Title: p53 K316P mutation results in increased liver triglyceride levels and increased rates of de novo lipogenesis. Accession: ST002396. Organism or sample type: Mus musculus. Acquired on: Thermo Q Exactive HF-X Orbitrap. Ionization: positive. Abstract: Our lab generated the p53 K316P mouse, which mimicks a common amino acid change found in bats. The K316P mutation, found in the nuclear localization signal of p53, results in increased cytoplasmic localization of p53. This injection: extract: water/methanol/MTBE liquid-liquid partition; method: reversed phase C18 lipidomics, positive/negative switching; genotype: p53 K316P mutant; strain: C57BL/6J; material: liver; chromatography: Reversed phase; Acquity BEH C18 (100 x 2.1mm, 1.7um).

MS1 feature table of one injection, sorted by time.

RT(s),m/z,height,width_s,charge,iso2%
785,633.5097,1.7e6,7,-,-
786,882.7328,2.5e7,5,1,24
786,569.4565,9.9e6,16,-,-
786,696.6864,7.1e6,7,1,-
786,1541.9404,3.9e6,5,1,51
786,802.6919,3.7e6,23,1,-
786,934.7914,2.1e6,12,-,-
786,678.6757,1.9e6,7,-,-
786,764.5732,1.7e6,35,-,-
786,852.7093,1.5e6,12,-,-
786,425.3626,1.5e6,10,-,-
786,934.8441,1.4e6,11,-,-
788,913.6689,2.3e7,8,1,28
788,864.7656,1.8e7,8,1,-
788,870.7245,5.1e6,8,-,-
788,724.6456,4.8e6,12,1,-
788,838.7480,3.2e6,11,1,-
788,698.6283,2.3e6,14,-,-
788,857.7042,2.2e6,11,-,-
788,729.6022,2.2e6,10,-,-
789,871.6796,2.8e7,11,1,22
789,963.6845,2.3e7,7,1,29
789,925.7290,2.2e7,8,1,-
789,916.7957,1.9e7,8,1,-
789,645.4882,1.5e7,8,1,-
789,213.1639,1.1e7,7,-,-
789,845.6640,1.1e7,15,1,-
789,896.7441,8.0e6,7,-,-
789,899.7651,6.0e6,14,-,-
789,938.7794,5.7e6,12,1,-
789,201.1639,4.8e6,7,-,-
789,1435.9676,4.6e6,5,1,-
789,695.5033,3.5e6,5,1,-
789,664.6601,3.4e6,12,1,-
789,1026.8505,3.3e6,7,1,-
789,861.6374,3.0e6,15,-,-
789,227.1795,2.9e6,7,-,-
789,960.8588,2.6e6,20,1,-
789,565.4832,2.6e6,9,-,-
789,1012.8360,2.5e6,8,1,-
789,824.6846,2.5e6,18,-,-
789,910.7461,2.2e6,18,-,-
789,628.6395,2.1e6,10,-,-
790,646.6499,2.0e7,12,1,-
790,997.7269,1.5e7,7,1,-
790,849.6951,1.3e7,24,1,-
790,650.5229,1.1e7,7,-,-
790,1518.0287,1.0e7,11,-,-
790,887.6530,8.3e6,12,1,25
790,975.7429,6.3e6,7,-,-
790,1013.7013,6.0e6,5,1,-
790,686.6443,4.8e6,11,-,-
790,1130.8735,3.5e6,7,-,-
790,635.5962,2.6e6,5,-,-
790,974.8736,1.9e6,14,-,-
790,835.6053,1.4e6,19,-,-
790,1186.8478,1.2e6,44,-,-
792,648.7382,3.4e7,5,1,-
792,1500.9958,2.5e7,11,1,21
792,1495.9597,2.2e7,8,1,-
792,874.7264,2.1e7,7,-,-
792,918.8100,1.3e7,15,1,28
792,1156.8881,8.9e6,7,1,-
792,1522.9786,5.7e6,8,1,-
792,855.7265,5.5e6,22,-,-
792,1018.7843,5.1e6,8,1,-
792,676.6610,5.1e6,7,1,-
792,1371.9343,4.5e6,5,1,-
792,944.8232,4.3e6,9,1,-
792,570.4603,4.0e6,16,-,-
792,645.5457,3.8e6,11,-,-
792,984.8045,2.2e6,5,1,-
792,1502.3933,2.1e6,5,-,-
792,621.5448,2.0e6,9,-,-
792,326.3783,1.5e6,81,-,-
793,1397.9489,3.0e7,7,1,38
793,495.4414,1.0e7,15,1,-
793,1414.9775,1.0e7,8,1,45
793,1419.9295,9.0e6,5,1,-
793,936.7615,8.3e6,9,1,-
793,743.6169,7.4e6,5,-,-
793,769.6321,6.8e6,8,-,-
793,717.6012,4.6e6,5,-,-
793,828.7087,4.3e6,22,1,-
793,661.6127,4.0e6,9,1,-
793,962.7787,2.4e6,9,-,-
794,465.3939,2.4e7,7,1,-
794,549.4885,2.0e7,8,1,-
794,941.8020,8.9e6,7,-,-
794,523.4727,7.5e6,8,-,-
794,795.6491,6.0e6,11,-,-
794,1493.9385,5.9e6,18,-,-
794,967.8189,4.9e6,7,-,-
794,812.6144,4.0e6,27,-,-
794,894.8032,3.9e6,23,1,-
794,1461.9131,3.8e6,5,-,-
794,593.4566,3.6e6,8,-,-
794,218.6925,3.6e6,12,-,-
794,940.7944,3.5e6,19,-,-
794,813.6864,3.3e6,23,-,-
794,909.7375,1.8e6,5,-,-
796,467.4096,2.9e7,8,1,-
796,493.4255,2.8e7,8,1,-
796,1487.9364,2.2e7,8,1,43
796,439.3782,2.0e7,11,1,-
796,1431.9743,4.8e6,7,1,-
796,773.6642,4.3e6,11,-,-
796,1502.8984,2.5e6,9,1,93
796,583.4719,2.2e6,7,-,-
796,834.7570,2.0e6,8,-,-
796,226.2164,1.7e6,9,-,-
796,935.7971,1.6e6,12,-,-
797,930.7535,1.2e7,8,1,-
797,1551.0982,8.8e6,7,1,48
797,1187.7482,7.7e6,7,1,-
797,1537.0842,5.7e6,7,1,47
797,1169.7432,4.9e6,7,1,-
797,1456.9955,4.1e6,9,-,-
797,1509.0534,3.8e6,5,-,-
797,369.3518,2.9e6,9,-,-
797,873.4637,2.4e6,7,-,-
797,687.6290,1.8e6,12,-,-
798,890.7808,3.3e7,8,1,-
798,605.5507,1.9e7,7,1,-
798,617.5136,1.6e7,8,1,-
798,591.4983,1.4e7,7,1,-
798,799.6800,1.4e7,8,1,-
798,865.7698,8.0e6,7,-,-
798,788.8954,3.1e6,5,-,-
798,909.7917,2.6e6,8,-,-
798,833.4727,2.5e6,7,-,-
798,813.6206,1.7e6,11,-,-
800,437.3627,9.2e6,7,-,-
800,243.2877,6.4e6,191,-,-
800,671.5031,6.2e6,5,1,-
800,960.8004,4.8e6,19,-,-
800,710.7015,4.7e6,5,1,-
800,580.5385,4.6e6,7,-,-
800,955.7595,4.1e6,8,-,-
800,856.7371,2.4e6,13,-,-
801,1202.3356,2.2e7,7,1,-
801,521.4569,2.0e7,7,1,-
801,821.6629,1.3e7,8,1,-
801,973.7257,1.0e7,8,-,-
801,517.4253,8.6e6,8,-,-
801,900.8051,5.4e6,11,-,-
801,989.7009,5.2e6,7,1,-
801,837.6394,4.6e6,5,1,-
801,426.4669,2.3e6,5,-,-
801,343.2957,2.3e6,24,-,-
802,863.6523,1.5e7,7,1,-
802,660.6648,1.3e7,5,1,-
802,926.8187,7.7e6,8,1,-
802,543.4407,7.3e6,12,-,-
802,240.2322,6.8e6,53,-,-
802,619.4723,5.3e6,12,1,-
802,886.7872,4.4e6,7,-,-
802,268.2636,4.3e6,39,-,-
802,279.0935,3.5e6,176,-,-
802,1520.9599,3.4e6,10,-,-
802,785.5878,2.3e6,10,-,-
804,1020.8022,2.3e7,7,1,-
804,898.6991,1.8e7,11,-,-
804,952.8323,1.8e7,11,1,-
804,912.8059,1.0e7,7,1,-
804,1002.8475,8.1e6,19,1,-
804,947.7129,7.6e6,6,1,-
804,833.7023,6.8e6,11,1,-
804,1724.3969,5.6e6,7,1,-
804,911.7927,4.9e6,8,-,-
804,1775.4208,3.9e6,7,-,-
804,1576.4036,3.3e6,6,-,-
804,1526.0075,3.1e6,10,-,-
805,939.6846,2.2e7,13,1,-
805,938.8194,2.2e7,10,1,-
805,988.8349,1.0e7,15,1,-
805,1437.9787,8.5e6,5,1,41
805,1519.0358,7.2e6,13,1,-
805,1494.9435,5.3e6,12,-,-
805,261.2213,3.5e6,14,-,-
805,1719.4413,2.4e6,8,-,-
805,311.2367,2.2e6,9,-,-
806,859.7158,1.0e7,7,1,-
806,615.4993,6.5e6,9,1,-
806,1772.4796,6.2e6,7,-,-
806,976.8314,5.6e6,34,1,-
806,1801.4337,4.3e6,8,1,-
806,912.7621,4.3e6,32,-,-
806,1771.4742,3.4e6,12,-,-
806,1745.4562,3.2e6,9,1,-
806,523.4513,2.8e6,8,-,-
806,885.7868,2.6e6,18,-,-
806,429.3188,2.2e6,27,-,-
806,613.4825,2.0e6,11,-,-
808,1014.8499,1.4e7,7,1,-
808,1028.8641,1.0e7,8,1,-
808,936.8032,1.0e7,12,1,-
808,1776.4311,8.5e6,7,1,76
808,1750.4156,7.3e6,7,1,71
808,950.8137,6.2e6,11,1,-
